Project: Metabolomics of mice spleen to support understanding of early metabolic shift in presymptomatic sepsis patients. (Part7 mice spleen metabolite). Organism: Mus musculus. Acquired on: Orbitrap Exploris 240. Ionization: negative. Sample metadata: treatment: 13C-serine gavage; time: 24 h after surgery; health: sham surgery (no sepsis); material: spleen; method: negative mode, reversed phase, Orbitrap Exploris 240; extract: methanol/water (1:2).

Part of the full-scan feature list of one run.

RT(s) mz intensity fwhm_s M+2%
347 358.071 9.4e4 3 -
347 342.968 7.1e4 3 -
347 326.133 5.6e4 3 -
348 454.220 3.8e5 2 -
348 543.108 3.2e5 2 -
348 306.992 2.7e5 3 -
348 437.214 2.7e5 3 -
348 471.225 2.5e5 2 -
348 271.015 2.1e5 3 -
348 88.040 1.9e5 3 -
348 308.000 1.6e5 3 -
348 583.150 1.5e5 3 -
348 562.110 1.0e5 3 -
348 350.172 1.0e5 3 -
348 343.976 1.0e5 3 -
348 524.137 8.9e4 3 -
348 308.988 8.9e4 3 -
348 317.020 8.8e4 3 -
348 281.099 8.1e4 3 -
348 345.973 7.7e4 3 -
348 376.037 7.6e4 3 -
348 349.102 6.4e4 3 -
348 272.023 6.2e4 3 -
348 548.158 5.9e4 3 -
348 383.011 5.0e4 3 -
348 560.114 3.4e5 3 -
348 361.971 3.0e5 3 -
348 570.143 2.4e5 3 -
348 335.034 2.3e5 3 41
348 325.005 2.0e5 3 -
348 334.026 1.9e5 3 -
348 360.982 1.7e5 3 76
348 331.141 1.6e5 3 -
348 303.096 1.1e5 3 -
348 323.998 1.0e5 3 -
348 378.036 9.4e4 3 -
348 480.964 8.2e4 3 -
348 351.078 7.9e4 3 -
348 368.007 7.7e4 3 -
348 448.019 6.7e4 3 -
348 327.002 6.1e4 3 -
348 403.021 5.9e4 3 -
348 382.980 5.4e4 3 -
348 363.968 4.9e4 3 -
349 374.982 2.5e5 3 -
349 385.010 2.5e5 3 -
349 925.029 1.9e5 3 -
349 382.101 1.5e5 3 -
349 377.183 1.4e5 3 -
349 392.035 1.4e5 3 -
349 386.205 1.1e5 3 -
349 948.033 9.9e4 3 -
349 316.152 5.5e4 3 -
349 339.838 5.4e4 30 -
350 332.031 3.6e5 3 -
350 322.003 2.9e5 3 -
350 398.183 1.7e5 4 -
350 402.179 1.5e5 3 -
350 917.033 8.3e4 3 -
350 226.120 6.0e4 3 -
350 355.987 2.9e5 2 -
350 286.177 1.9e5 5 -
350 345.958 1.5e5 2 -
350 357.984 9.4e4 3 -
350 320.010 8.9e4 3 -
350 526.129 8.0e4 3 -
350 536.158 7.7e4 3 -
350 780.894 6.2e4 3 -
351 512.113 4.2e5 3 34
351 423.225 3.7e5 3 -
351 478.129 3.0e5 3 -
351 227.104 3.0e5 3 -
351 522.142 3.0e5 2 -
351 130.087 2.0e5 3 -
351 488.158 1.9e5 3 -
351 476.136 1.3e5 2 -
351 298.141 8.4e4 3 -
351 203.074 4.9e4 3 -
352 157.135 4.4e5 3 -
352 202.122 4.3e5 3 -
352 326.998 3.2e5 3 69
352 269.112 3.0e5 3 -
352 425.238 2.9e5 3 -
352 342.052 2.8e5 3 64
352 490.150 2.4e5 3 -
352 284.047 2.3e5 3 -
352 318.149 2.1e5 3 -
352 486.293 2.0e5 3 -
352 500.178 2.0e5 3 -
352 290.013 1.9e5 4 -
352 446.980 1.9e5 3 -
352 317.094 1.6e5 3 -
352 459.176 1.6e5 3 -
352 593.329 1.5e5 3 -
352 315.118 1.4e5 3 -
352 515.151 1.3e5 3 -
352 237.101 1.3e5 3 -
352 369.037 1.1e5 3 -
352 227.121 1.1e5 3 -
352 477.143 1.1e5 3 -
